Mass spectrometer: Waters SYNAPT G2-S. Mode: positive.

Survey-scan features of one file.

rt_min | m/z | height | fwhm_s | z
6.75 | 247.164 | 3.4e2 | 9 | -
6.75 | 332.302 | 2.7e2 | 14 | -
6.77 | 180.100 | 4.0e2 | 14 | -
6.79 | 414.162 | 5.5e2 | 25 | -
6.79 | 577.247 | 3.2e2 | 19 | -
6.80 | 528.504 | 4.8e2 | 60 | -
6.80 | 348.082 | 3.2e2 | 4 | -
6.80 | 332.059 | 2.9e2 | 11 | -
6.82 | 612.183 | 4.8e2 | 11 | -
6.82 | 353.212 | 4.0e2 | 49 | -
6.84 | 186.071 | 5.2e2 | 7 | -
6.84 | 371.117 | 4.0e2 | 20 | -
6.84 | 506.208 | 3.6e2 | 27 | -
6.86 | 290.069 | 4.6e2 | 7 | -
6.86 | 308.182 | 4.2e2 | 28 | -
6.86 | 361.066 | 3.8e2 | 9 | -
6.86 | 303.083 | 3.3e2 | 55 | -
6.86 | 328.350 | 3.1e2 | 10 | -
6.87 | 387.090 | 5.0e2 | 10 | -
6.87 | 304.080 | 3.8e2 | 38 | -
6.87 | 470.128 | 3.6e2 | 32 | -
6.87 | 351.108 | 3.0e2 | 15 | -
6.89 | 400.134 | 3.7e2 | 63 | -
6.91 | 365.103 | 4.2e2 | 14 | -
6.91 | 329.100 | 3.6e2 | 8 | -
6.92 | 417.161 | 4.3e2 | 29 | -
6.92 | 147.008 | 4.1e2 | 28 | -
6.92 | 413.259 | 3.0e2 | 8 | -
6.94 | 319.128 | 3.4e2 | 33 | -
6.94 | 240.229 | 3.3e2 | 16 | -
6.94 | 780.130 | 2.9e2 | 11 | -
6.94 | 180.061 | 2.9e2 | 41 | -
6.94 | 326.225 | 2.7e2 | 17 | -
6.96 | 283.085 | 4.7e2 | 42 | -
6.96 | 277.114 | 2.9e2 | 28 | -
6.96 | 472.165 | 2.8e2 | 11 | -
6.98 | 544.164 | 4.6e2 | 42 | -
6.98 | 226.175 | 4.0e2 | 9 | -
6.98 | 277.067 | 3.9e2 | 9 | -
6.98 | 253.113 | 3.7e2 | 8 | -
6.98 | 221.083 | 3.2e2 | 24 | -
6.99 | 800.240 | 5.0e2 | 27 | -
6.99 | 556.434 | 4.7e2 | 24 | -
6.99 | 228.103 | 4.6e2 | 16 | -
6.99 | 139.121 | 2.8e2 | 22 | -
6.99 | 166.105 | 2.7e2 | 26 | -
7.02 | 276.104 | 4.8e2 | 20 | -
7.02 | 503.098 | 3.5e2 | 5 | -
7.02 | 431.156 | 3.2e2 | 20 | -
7.02 | 488.139 | 2.8e2 | 17 | -
7.04 | 417.104 | 4.4e2 | 15 | -
7.04 | 482.397 | 3.7e2 | 35 | -
7.04 | 599.224 | 3.3e2 | 10 | -
7.04 | 272.094 | 3.2e2 | 8 | -
7.04 | 346.198 | 2.8e2 | 12 | -
7.06 | 461.197 | 3.4e2 | 68 | -
7.06 | 214.086 | 3.2e2 | 7 | -
7.07 | 551.623 | 5.7e2 | 23 | -
7.07 | 570.587 | 4.4e2 | 62 | -
7.07 | 537.157 | 3.7e2 | 43 | -
7.07 | 615.394 | 3.5e2 | 36 | -
7.07 | 501.189 | 3.4e2 | 43 | -
7.09 | 324.142 | 5.3e2 | 24 | -
7.09 | 333.056 | 4.6e2 | 13 | -
7.09 | 409.175 | 3.0e2 | 46 | -
7.11 | 801.242 | 3.8e2 | 16 | -
7.11 | 312.359 | 3.0e2 | 9 | -
7.12 | 289.086 | 5.0e2 | 26 | -
7.12 | 764.627 | 3.3e2 | 25 | -
7.14 | 294.072 | 4.1e2 | 12 | -
7.14 | 180.099 | 3.9e2 | 29 | -
7.16 | 316.080 | 5.6e2 | 18 | -
7.16 | 295.171 | 3.9e2 | 15 | -
7.16 | 361.116 | 3.6e2 | 28 | -
7.16 | 335.135 | 3.2e2 | 8 | -
7.16 | 128.069 | 3.2e2 | 6 | -
7.16 | 374.336 | 3.1e2 | 68 | -
7.16 | 169.047 | 2.8e2 | 38 | -
7.18 | 403.144 | 4.9e2 | 23 | -
7.18 | 488.199 | 3.8e2 | 45 | -
7.18 | 457.148 | 3.7e2 | 6 | -
7.18 | 670.261 | 3.3e2 | 21 | -
7.18 | 353.214 | 3.1e2 | 10 | -
7.18 | 232.065 | 3.0e2 | 43 | -
7.19 | 332.054 | 4.7e2 | 10 | -
7.19 | 665.576 | 4.5e2 | 7 | -
7.19 | 779.139 | 4.5e2 | 24 | -
7.19 | 431.158 | 3.9e2 | 11 | -
7.19 | 387.087 | 3.7e2 | 13 | -
7.21 | 345.089 | 4.3e2 | 15 | -
7.21 | 526.422 | 3.9e2 | 38 | -
7.21 | 389.106 | 3.5e2 | 7 | -
7.21 | 199.105 | 3.3e2 | 18 | -
7.21 | 418.238 | 3.1e2 | 12 | -
7.21 | 356.065 | 2.9e2 | 18 | -
7.23 | 387.119 | 5.2e2 | 18 | -
7.23 | 669.345 | 4.7e2 | 38 | -
7.23 | 401.131 | 4.2e2 | 39 | -
7.23 | 395.162 | 3.8e2 | 23 | -
7.23 | 166.084 | 3.4e2 | 20 | -
